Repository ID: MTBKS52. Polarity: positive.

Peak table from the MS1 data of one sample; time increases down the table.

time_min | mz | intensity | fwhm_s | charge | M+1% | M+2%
7.30 | 186.965 | 3.0e1 | 3 | - | - | -
7.32 | 331.102 | 1.7e1 | 3 | - | - | -
7.33 | 130.974 | 3.9e1 | 3 | - | - | -
7.33 | 114.975 | 9.6e0 | 7 | - | - | -
7.34 | 110.024 | 2.2e1 | 19 | - | - | -
7.34 | 112.967 | 9.6e0 | 5 | - | - | -
7.35 | 102.094 | 2.0e1 | 5 | - | - | -
7.35 | 158.004 | 9.1e0 | 4 | - | - | -
7.36 | 143.967 | 1.7e1 | 5 | - | - | -
7.36 | 139.992 | 1.5e1 | 4 | - | - | -
7.37 | 128.959 | 4.6e1 | 12 | - | - | -
7.37 | 117.970 | 9.4e0 | 2 | - | - | -
7.37 | 109.036 | 9.1e0 | 5 | - | - | -
7.37 | 396.237 | 4.2e1 | 3 | - | - | -
7.39 | 433.128 | 1.0e1 | 5 | - | - | -
7.42 | 128.957 | 4.0e1 | 21 | - | - | -
7.42 | 100.512 | 2.0e1 | 7 | - | - | -
7.42 | 113.022 | 9.4e0 | 5 | - | - | -
7.42 | 186.964 | 2.9e1 | 11 | - | - | -
7.43 | 102.095 | 2.1e1 | 8 | - | - | -
7.43 | 111.985 | 1.6e1 | 3 | - | - | -
7.45 | 473.142 | 1.0e1 | 3 | - | - | -
7.46 | 155.002 | 3.2e1 | 13 | - | - | -
7.47 | 130.972 | 3.8e1 | 10 | - | - | -
7.48 | 285.066 | 2.7e1 | 3 | - | - | -
7.48 | 211.138 | 2.2e1 | 8 | - | - | -
7.48 | 183.146 | 1.9e1 | 3 | - | - | -
7.51 | 201.013 | 2.3e1 | 5 | - | - | -
7.54 | 196.152 | 4.7e1 | 3 | - | - | -
7.54 | 1044.672 | 3.1e1 | 3 | - | - | -
7.54 | 779.315 | 1.3e1 | 4 | - | - | -
7.54 | 767.330 | 1.1e1 | 5 | - | - | -
7.55 | 133.111 | 4.7e1 | 4 | - | - | -
7.55 | 713.427 | 3.4e1 | 2 | - | - | -
7.55 | 163.117 | 9.1e0 | 6 | - | - | -
7.55 | 131.090 | 9.1e0 | 4 | - | - | -
7.56 | 267.080 | 4.5e1 | 6 | - | - | -
7.56 | 1097.568 | 4.5e1 | 5 | 1 | 100 | -
7.56 | 167.149 | 3.2e1 | 10 | - | - | -
7.56 | 171.110 | 2.7e1 | 4 | - | - | -
7.56 | 313.256 | 2.5e1 | 4 | - | - | -
7.56 | 1100.568 | 2.5e1 | 4 | - | - | -
7.56 | 125.098 | 1.2e1 | 5 | - | - | -
7.56 | 183.145 | 9.1e0 | 4 | - | - | -
7.56 | 583.349 | 9.1e0 | 5 | - | - | -
7.57 | 712.427 | 4.7e1 | 5 | - | - | -
7.57 | 481.328 | 3.4e1 | 3 | - | - | -
7.58 | 367.166 | 3.9e1 | 4 | - | - | -
7.58 | 615.307 | 2.4e1 | 6 | - | - | -
7.58 | 151.118 | 1.8e1 | 3 | - | - | -
7.58 | 426.183 | 2.7e1 | 4 | - | - | -
7.58 | 130.974 | 2.5e1 | 3 | - | - | -
7.59 | 323.094 | 3.2e1 | 2 | - | - | -
7.59 | 186.964 | 2.0e1 | 5 | - | - | -
7.60 | 481.339 | 2.1e1 | 3 | - | - | -
7.60 | 111.984 | 1.5e1 | 4 | - | - | -
7.62 | 154.998 | 2.5e1 | 3 | - | - | -
7.62 | 100.514 | 1.0e1 | 8 | - | - | -
7.64 | 981.496 | 1.4e1 | 3 | - | - | -
7.64 | 111.089 | 1.2e1 | 7 | - | - | -
7.64 | 596.331 | 3.2e1 | 3 | - | - | -
7.64 | 310.108 | 1.7e1 | 4 | - | - | -
7.64 | 984.506 | 1.6e1 | 2 | - | - | -
7.65 | 480.244 | 4.9e1 | 5 | - | - | -
7.65 | 121.108 | 3.5e1 | 5 | - | - | -
7.65 | 603.337 | 3.3e1 | 6 | 1 | 39 | -
7.65 | 453.287 | 2.9e1 | 2 | - | - | -
7.65 | 105.074 | 2.9e1 | 6 | - | - | -
7.65 | 712.404 | 1.9e1 | 4 | - | - | -
7.65 | 1098.599 | 1.3e1 | 3 | - | - | -
7.65 | 984.487 | 1.3e1 | 5 | - | - | -
7.65 | 111.082 | 1.1e1 | 4 | - | - | -
7.66 | 137.139 | 5.7e1 | 6 | - | - | -
7.66 | 480.236 | 4.9e1 | 3 | - | - | -
7.66 | 487.242 | 3.1e1 | 5 | - | - | -
7.66 | 237.156 | 3.0e1 | 4 | - | - | -
7.66 | 452.242 | 2.4e1 | 4 | - | - | -
7.66 | 102.098 | 1.5e1 | 8 | - | - | -
7.66 | 115.079 | 1.4e1 | 6 | - | - | -
7.66 | 137.101 | 1.3e1 | 5 | - | - | -
7.67 | 652.252 | 1.3e1 | 6 | - | - | -
7.68 | 135.124 | 4.4e1 | 9 | - | - | -
7.68 | 268.085 | 3.1e1 | 4 | - | - | -
7.68 | 270.096 | 1.6e1 | 5 | - | - | -
7.68 | 165.134 | 1.6e1 | 4 | - | - | -
7.69 | 185.992 | 9.1e0 | 5 | - | - | -
7.73 | 112.018 | 2.4e1 | 5 | - | - | -
7.74 | 182.992 | 2.3e1 | 5 | - | - | -
7.74 | 239.072 | 1.1e1 | 5 | - | - | -
7.76 | 310.103 | 1.2e1 | 4 | - | - | -
7.76 | 115.967 | 1.1e1 | 5 | - | - | -
7.77 | 100.512 | 1.9e1 | 9 | - | - | -
7.79 | 182.989 | 2.5e1 | 6 | - | - | -
7.80 | 186.000 | 1.2e1 | 4 | - | - | -
7.80 | 142.965 | 1.2e1 | 4 | - | - | -
7.80 | 112.018 | 3.4e1 | 4 | - | - | -
7.80 | 159.969 | 1.1e1 | 6 | - | - | -
7.82 | 155.004 | 3.4e1 | 11 | - | - | -
7.82 | 139.992 | 1.9e1 | 6 | - | - | -
7.84 | 552.349 | 1.8e1 | 3 | - | - | -
7.85 | 128.957 | 4.0e1 | 10 | - | - | -
7.85 | 201.015 | 2.6e1 | 6 | - | - | -
7.86 | 524.286 | 1.3e1 | 5 | - | - | -
7.87 | 680.279 | 3.2e1 | 6 | - | - | -
7.87 | 102.095 | 2.1e1 | 5 | - | - | -
7.87 | 111.988 | 1.9e1 | 6 | - | - | -
7.87 | 506.299 | 1.6e1 | 4 | - | - | -
7.89 | 607.320 | 5.4e1 | 5 | 1 | 39 | -
7.89 | 283.253 | 5.0e1 | 7 | - | - | -
7.89 | 602.367 | 4.5e1 | 5 | 1 | 49 | -
7.89 | 186.966 | 2.9e1 | 15 | - | - | -
7.90 | 505.291 | 4.3e1 | 7 | - | - | -
7.90 | 513.298 | 2.7e1 | 5 | - | - | -
7.90 | 487.283 | 2.3e1 | 4 | - | - | -
7.91 | 102.097 | 2.5e1 | 10 | - | - | -
7.91 | 130.973 | 3.9e1 | 21 | - | - | -
7.91 | 299.245 | 3.5e1 | 6 | - | - | -
7.91 | 637.249 | 2.0e1 | 3 | - | - | -
7.91 | 529.295 | 2.0e1 | 4 | - | - | -
7.91 | 552.319 | 1.7e1 | 4 | - | - | -
7.91 | 114.973 | 1.0e1 | 3 | - | - | -
7.91 | 530.291 | 8.5e0 | 4 | - | - | -
7.92 | 169.987 | 1.7e1 | 5 | - | - | -
7.94 | 112.022 | 3.7e1 | 8 | - | - | -
7.94 | 682.280 | 2.4e1 | 4 | - | - | -
7.94 | 486.307 | 1.1e1 | 6 | - | - | -
7.95 | 155.006 | 3.7e1 | 4 | - | - | -
7.96 | 565.311 | 1.8e1 | 4 | - | - | -
7.97 | 697.296 | 8.1e0 | 2 | - | - | -
7.98 | 531.306 | 5.0e1 | 4 | - | - | -
7.98 | 602.368 | 2.9e1 | 3 | - | - | -
7.98 | 547.291 | 2.4e1 | 5 | - | - | -
7.99 | 681.285 | 9.1e0 | 4 | - | - | -
7.99 | 112.522 | 9.1e0 | 5 | - | - | -
8.00 | 110.023 | 2.7e1 | 3 | - | - | -
8.00 | 112.963 | 1.2e1 | 12 | - | - | -
8.01 | 102.096 | 2.2e1 | 15 | - | - | -
8.01 | 100.512 | 1.8e1 | 7 | - | - | -
8.02 | 159.978 | 1.1e1 | 3 | - | - | -
8.02 | 273.227 | 1.0e1 | 4 | - | - | -
8.02 | 638.245 | 5.3e1 | 5 | - | - | -
8.02 | 639.252 | 3.9e1 | 4 | - | - | -
8.02 | 680.274 | 2.0e1 | 3 | - | - | -
8.02 | 551.313 | 2.0e1 | 4 | - | - | -
8.02 | 158.012 | 1.1e1 | 6 | - | - | -
8.03 | 682.275 | 1.1e1 | 3 | - | - | -
8.04 | 607.318 | 2.2e1 | 5 | - | - | -
8.04 | 115.968 | 1.8e1 | 5 | - | - | -
8.05 | 111.525 | 1.3e1 | 12 | - | - | -
8.06 | 155.006 | 4.2e1 | 9 | - | - | -
8.06 | 583.335 | 1.0e1 | 3 | - | - | -
8.09 | 115.973 | 1.2e1 | 3 | - | - | -
8.11 | 149.026 | 1.1e1 | 6 | - | - | -
8.13 | 241.893 | 1.3e1 | 3 | - | - | -
8.13 | 113.022 | 8.4e0 | 11 | - | - | -
8.13 | 112.971 | 8.6e0 | 3 | - | - | -
8.16 | 111.988 | 2.0e1 | 7 | - | - | -
8.17 | 158.011 | 1.6e1 | 3 | - | - | -
8.18 | 186.968 | 3.1e1 | 4 | - | - | -
8.18 | 102.094 | 1.7e1 | 8 | - | - | -
8.19 | 301.264 | 1.8e1 | 2 | - | - | -
8.23 | 115.972 | 1.7e1 | 10 | - | - | -
8.25 | 100.513 | 2.3e1 | 29 | - | - | -
8.26 | 185.988 | 1.7e1 | 4 | - | - | -
8.27 | 112.020 | 3.8e1 | 4 | - | - | -
8.27 | 158.010 | 1.3e1 | 3 | - | - | -
8.28 | 155.002 | 4.3e1 | 8 | - | - | -
8.28 | 102.093 | 1.6e1 | 4 | - | - | -
8.30 | 130.972 | 4.1e1 | 16 | - | - | -
8.30 | 111.986 | 1.8e1 | 4 | - | - | -
8.30 | 114.972 | 9.8e0 | 3 | - | - | -
8.31 | 111.990 | 1.5e1 | 11 | - | - | -
8.32 | 110.023 | 2.4e1 | 14 | - | - | -
8.32 | 102.018 | 9.5e0 | 3 | - | - | -
8.33 | 102.098 | 2.0e1 | 5 | - | - | -
8.33 | 112.965 | 1.5e1 | 4 | - | - | -
8.34 | 112.022 | 3.7e1 | 5 | - | - | -
8.34 | 112.520 | 1.2e1 | 3 | - | - | -
8.35 | 155.007 | 3.7e1 | 5 | - | - | -
8.37 | 128.959 | 4.7e1 | 35 | - | - | -
8.38 | 565.316 | 1.1e1 | 3 | - | - | -
8.38 | 548.312 | 9.1e0 | 4 | - | - | -
8.40 | 143.967 | 1.1e1 | 3 | - | - | -
8.40 | 114.974 | 9.1e0 | 3 | - | - | -
8.41 | 112.963 | 1.1e1 | 7 | - | - | -
8.41 | 201.017 | 3.2e1 | 5 | - | - | -
8.42 | 169.979 | 1.4e1 | 9 | - | - | -
8.42 | 117.966 | 8.1e0 | 4 | - | - | -
8.44 | 102.095 | 2.0e1 | 9 | - | - | -
8.44 | 112.528 | 8.1e0 | 3 | - | - | -
8.45 | 110.021 | 2.7e1 | 5 | - | - | -
8.46 | 111.526 | 9.1e0 | 6 | - | - | -
8.46 | 115.970 | 2.0e1 | 9 | - | - | -
8.46 | 258.890 | 8.4e0 | 5 | - | - | -
8.47 | 143.964 | 1.5e1 | 4 | - | - | -
8.50 | 201.013 | 3.2e1 | 10 | - | - | -
8.50 | 497.321 | 1.3e1 | 4 | - | - | -
8.50 | 114.977 | 1.0e1 | 6 | - | - | -
8.50 | 143.980 | 9.1e0 | 5 | - | - | -
8.53 | 113.019 | 1.1e1 | 11 | - | - | -
8.54 | 186.963 | 3.5e1 | 7 | - | - | -
8.54 | 115.973 | 1.5e1 | 5 | - | - | -
8.54 | 169.990 | 1.3e1 | 4 | - | - | -
8.55 | 112.020 | 4.1e1 | 13 | - | - | -
8.55 | 111.524 | 1.0e1 | 6 | - | - | -
8.56 | 201.017 | 3.3e1 | 5 | - | - | -
8.56 | 115.965 | 1.2e1 | 5 | - | - | -
8.57 | 128.955 | 3.4e1 | 7 | - | - | -
8.59 | 149.959 | 1.0e1 | 5 | - | - | -
8.61 | 100.511 | 1.9e1 | 6 | - | - | -
8.62 | 112.023 | 3.3e1 | 3 | - | - | -
8.62 | 265.114 | 2.8e1 | 7 | - | - | -
8.62 | 185.991 | 1.5e1 | 5 | - | - | -
8.62 | 241.896 | 1.5e1 | 8 | - | - | -
8.63 | 110.023 | 3.7e1 | 38 | - | - | -
8.63 | 159.971 | 1.4e1 | 4 | - | - | -
8.63 | 130.974 | 4.0e1 | 18 | - | - | -
8.63 | 111.985 | 2.6e1 | 8 | - | - | -
8.65 | 102.095 | 2.0e1 | 8 | - | - | -
8.66 | 142.966 | 1.2e1 | 4 | - | - | -
8.68 | 158.011 | 1.3e1 | 6 | - | - | -
8.68 | 184.985 | 9.1e0 | 6 | - | - | -
8.69 | 130.972 | 3.8e1 | 16 | - | - | -
8.71 | 143.965 | 1.9e1 | 4 | - | - | -
8.71 | 241.899 | 1.8e1 | 4 | - | - | -
8.71 | 387.196 | 1.5e1 | 4 | - | - | -
8.73 | 115.973 | 2.0e1 | 7 | - | - | -
8.73 | 182.991 | 3.5e1 | 9 | - | - | -
8.74 | 186.966 | 3.3e1 | 8 | - | - | -
8.78 | 102.093 | 1.2e1 | 4 | - | - | -
8.79 | 115.970 | 1.5e1 | 4 | - | - | -
8.80 | 467.284 | 8.1e0 | 5 | - | - | -
8.82 | 100.513 | 1.8e1 | 8 | - | - | -
8.83 | 143.966 | 2.1e1 | 5 | - | - | -
8.84 | 112.964 | 1.4e1 | 4 | - | - | -
8.85 | 156.985 | 1.2e1 | 5 | - | - | -
8.86 | 155.002 | 2.8e1 | 10 | - | - | -
8.86 | 102.097 | 2.0e1 | 4 | - | - | -
8.86 | 169.983 | 1.1e1 | 4 | - | - | -
8.86 | 145.940 | 1.1e1 | 4 | - | - | -
8.88 | 201.020 | 3.0e1 | 10 | - | - | -
8.88 | 100.514 | 2.2e1 | 3 | - | - | -
8.89 | 112.968 | 9.1e0 | 6 | - | - | -
8.92 | 185.988 | 1.3e1 | 5 | - | - | -
8.92 | 159.978 | 1.1e1 | 3 | - | - | -
8.92 | 141.003 | 9.1e0 | 7 | - | - | -
8.93 | 128.958 | 4.1e1 | 14 | - | - | -
8.93 | 111.524 | 1.6e1 | 18 | - | - | -
8.94 | 186.970 | 3.5e1 | 7 | - | - | -
8.94 | 115.971 | 2.1e1 | 8 | - | - | -
8.94 | 275.213 | 1.6e1 | 8 | - | - | -
8.96 | 158.006 | 1.7e1 | 6 | - | - | -
8.97 | 169.985 | 1.1e1 | 6 | - | - | -
9.00 | 222.058 | 9.1e0 | 6 | - | - | -
9.01 | 488.274 | 3.0e1 | 4 | - | - | -
9.01 | 489.111 | 2.5e1 | 4 | - | - | -
9.01 | 795.361 | 5.7e1 | 3 | - | - | -
9.01 | 281.114 | 4.5e1 | 8 | - | - | -
9.01 | 369.182 | 3.6e1 | 4 | - | - | -
9.01 | 488.284 | 3.4e1 | 4 | - | - | -
9.01 | 797.328 | 1.6e1 | 5 | - | - | -
9.01 | 263.098 | 1.2e1 | 4 | - | - | -
9.02 | 475.258 | 4.2e1 | 4 | - | - | -
9.02 | 281.108 | 4.1e1 | 5 | - | - | -
9.02 | 489.245 | 3.9e1 | 5 | - | - | -
9.02 | 366.053 | 2.2e1 | 8 | - | - | -
9.02 | 201.015 | 2.1e1 | 4 | - | - | -
9.03 | 111.984 | 1.3e1 | 7 | - | - | -
9.04 | 425.148 | 3.6e1 | 14 | - | - | -
9.04 | 827.296 | 1.9e1 | 8 | - | - | -
9.04 | 440.105 | 1.7e1 | 7 | - | - | -
9.04 | 321.053 | 1.6e1 | 7 | - | - | -
9.05 | 419.241 | 4.4e1 | 6 | - | - | -
9.05 | 446.248 | 9.1e0 | 4 | - | - | -
9.06 | 433.251 | 5.3e1 | 9 | - | - | -
9.06 | 147.072 | 2.8e1 | 6 | - | - | -
9.06 | 796.359 | 2.1e1 | 6 | - | - | -
9.06 | 119.057 | 1.4e1 | 3 | - | - | -
9.06 | 265.113 | 1.3e1 | 5 | - | - | -
9.06 | 106.078 | 1.6e1 | 5 | - | - | -
9.07 | 486.111 | 5.2e1 | 5 | - | - | -
9.08 | 475.269 | 2.4e1 | 4 | - | - | -
9.08 | 111.521 | 1.1e1 | 5 | - | - | -
9.08 | 792.392 | 1.0e1 | 4 | - | - | -
9.09 | 433.257 | 5.4e1 | 19 | - | - | -
9.09 | 185.988 | 1.1e1 | 3 | - | - | -
9.09 | 114.975 | 9.1e0 | 11 | - | - | -
9.10 | 482.110 | 8.1e0 | 5 | - | - | -
9.11 | 791.411 | 2.8e1 | 4 | - | - | -
9.11 | 222.064 | 1.0e1 | 3 | - | - | -
9.12 | 101.073 | 1.1e1 | 15 | - | - | -
9.13 | 143.969 | 1.4e1 | 4 | - | - | -
9.14 | 475.259 | 2.4e1 | 6 | - | - | -
9.14 | 111.524 | 1.3e1 | 5 | - | - | -
9.15 | 111.990 | 1.9e1 | 10 | - | - | -
9.16 | 440.102 | 9.1e0 | 3 | - | - | -
9.17 | 186.969 | 4.1e1 | 5 | - | - | -
9.17 | 467.236 | 3.3e1 | 9 | - | - | -
9.17 | 410.170 | 2.9e1 | 3 | - | - | -
9.17 | 112.965 | 1.0e1 | 9 | - | - | -
9.18 | 115.972 | 1.3e1 | 4 | - | - | -
9.19 | 366.046 | 1.5e1 | 2 | - | - | -
9.19 | 143.963 | 1.0e1 | 4 | - | - | -
9.20 | 267.130 | 5.1e1 | 7 | - | - | -
9.20 | 128.959 | 3.6e1 | 13 | - | - | -
9.22 | 186.964 | 2.6e1 | 4 | - | - | -
9.22 | 475.274 | 2.6e1 | 5 | - | - | -
9.22 | 487.116 | 2.2e1 | 7 | - | - | -
9.23 | 182.989 | 3.2e1 | 17 | - | - | -
9.23 | 185.989 | 1.6e1 | 6 | - | - | -
9.23 | 143.975 | 1.3e1 | 7 | - | - | -
9.23 | 159.978 | 1.3e1 | 7 | - | - | -
9.23 | 112.522 | 9.1e0 | 8 | - | - | -
9.24 | 419.238 | 4.1e1 | 5 | - | - | -
9.24 | 389.192 | 3.7e1 | 5 | - | - | -
9.24 | 486.112 | 2.8e1 | 6 | - | - | -
9.24 | 184.984 | 1.2e1 | 3 | - | - | -
9.24 | 119.055 | 8.8e0 | 3 | - | - | -
9.25 | 791.401 | 2.6e1 | 2 | - | - | -
9.26 | 155.004 | 3.3e1 | 4 | - | - | -
9.27 | 102.094 | 2.0e1 | 9 | - | - | -
9.27 | 221.058 | 8.1e0 | 3 | - | - | -
9.28 | 303.893 | 8.1e0 | 3 | - | - | -
9.28 | 241.895 | 1.3e1 | 3 | - | - | -
9.30 | 111.529 | 1.6e1 | 8 | - | - | -
9.30 | 115.968 | 1.4e1 | 5 | - | - | -
9.31 | 139.997 | 2.6e1 | 4 | - | - | -
9.31 | 201.015 | 2.4e1 | 13 | - | - | -
9.31 | 141.000 | 9.7e0 | 8 | - | - | -
9.32 | 142.968 | 9.1e0 | 5 | - | - | -
9.37 | 111.523 | 1.4e1 | 8 | - | - | -
9.39 | 115.967 | 1.9e1 | 8 | - | - | -
9.39 | 158.014 | 1.5e1 | 3 | - | - | -
9.39 | 316.305 | 9.1e0 | 4 | - | - | -
9.39 | 111.988 | 1.5e1 | 4 | - | - | -
9.39 | 113.017 | 9.1e0 | 6 | - | - | -
9.40 | 387.191 | 2.6e1 | 5 | - | - | -
9.40 | 102.094 | 1.8e1 | 13 | - | - | -
9.44 | 130.973 | 3.6e1 | 31 | - | - | -
9.44 | 201.017 | 2.7e1 | 5 | - | - | -
9.44 | 158.011 | 1.1e1 | 3 | - | - | -
9.45 | 111.990 | 1.6e1 | 3 | - | - | -
9.45 | 112.968 | 1.3e1 | 7 | - | - | -
9.46 | 155.008 | 2.9e1 | 8 | - | - | -
9.47 | 186.967 | 3.2e1 | 13 | - | - | -
9.49 | 128.958 | 3.9e1 | 12 | - | - | -
9.51 | 128.954 | 3.6e1 | 6 | - | - | -
9.51 | 241.897 | 1.1e1 | 4 | - | - | -
9.52 | 185.986 | 1.5e1 | 3 | - | - | -
9.53 | 113.016 | 1.1e1 | 4 | - | - | -
9.54 | 111.987 | 1.6e1 | 6 | - | - | -
9.58 | 100.513 | 2.7e1 | 50 | - | - | -
9.59 | 113.969 | 5.8e1 | 29 | - | - | -
9.59 | 130.969 | 2.5e1 | 3 | - | - | -
9.59 | 172.001 | 9.0e0 | 7 | - | - | -
9.60 | 275.213 | 2.6e1 | 6 | - | - | -
9.60 | 112.966 | 1.3e1 | 3 | - | - | -
9.60 | 100.017 | 9.1e0 | 7 | - | - | -
9.60 | 387.191 | 8.1e0 | 6 | - | - | -
9.61 | 112.021 | 5.1e1 | 80 | - | - | -
9.61 | 184.990 | 1.8e1 | 4 | - | - | -
9.64 | 110.022 | 2.5e1 | 12 | - | - | -
9.64 | 201.018 | 2.4e1 | 13 | - | - | -
9.65 | 158.014 | 1.0e1 | 5 | - | - | -
9.67 | 143.965 | 1.9e1 | 10 | - | - | -
9.67 | 110.526 | 1.1e1 | 6 | - | - | -
9.68 | 130.972 | 2.9e1 | 9 | - | - | -
9.70 | 201.012 | 2.4e1 | 3 | - | - | -
9.70 | 113.020 | 1.1e1 | 10 | - | - | -
9.72 | 275.205 | 2.4e1 | 5 | - | - | -
9.72 | 102.094 | 2.1e1 | 8 | - | - | -
9.72 | 418.245 | 9.1e0 | 3 | - | - | -
9.74 | 184.991 | 1.9e1 | 6 | - | - | -
9.75 | 185.988 | 1.3e1 | 2 | - | - | -
9.75 | 149.968 | 1.0e1 | 4 | - | - | -
9.77 | 102.035 | 9.1e0 | 5 | - | - | -
9.78 | 183.088 | 4.5e1 | 11 | - | - | -
9.78 | 241.897 | 1.8e1 | 5 | - | - | -
9.79 | 130.976 | 2.4e1 | 8 | - | - | -
9.79 | 111.526 | 1.4e1 | 3 | - | - | -
9.80 | 113.017 | 1.8e1 | 5 | - | - | -
9.80 | 139.966 | 9.1e0 | 4 | - | - | -
9.81 | 139.991 | 2.4e1 | 7 | - | - | -
9.82 | 158.010 | 9.9e0 | 7 | - | - | -
9.86 | 186.972 | 3.4e1 | 10 | - | - | -
9.86 | 100.511 | 2.4e1 | 12 | - | - | -
9.86 | 184.995 | 1.4e1 | 5 | - | - | -
9.86 | 171.995 | 9.1e0 | 7 | - | - | -
9.87 | 111.989 | 1.2e1 | 5 | - | - | -
9.88 | 140.995 | 9.0e0 | 3 | - | - | -
9.89 | 159.979 | 9.1e0 | 4 | - | - | -
9.89 | 155.005 | 2.9e1 | 16 | - | - | -
9.89 | 201.017 | 2.7e1 | 7 | - | - | -
9.89 | 115.970 | 2.2e1 | 11 | - | - | -
9.90 | 130.972 | 2.9e1 | 8 | - | - | -
9.91 | 111.529 | 1.6e1 | 9 | - | - | -
9.93 | 128.959 | 3.5e1 | 24 | - | - | -
9.93 | 165.983 | 9.5e0 | 4 | - | - | -
9.93 | 303.893 | 8.1e0 | 7 | - | - | -
9.94 | 100.514 | 2.1e1 | 4 | - | - | -
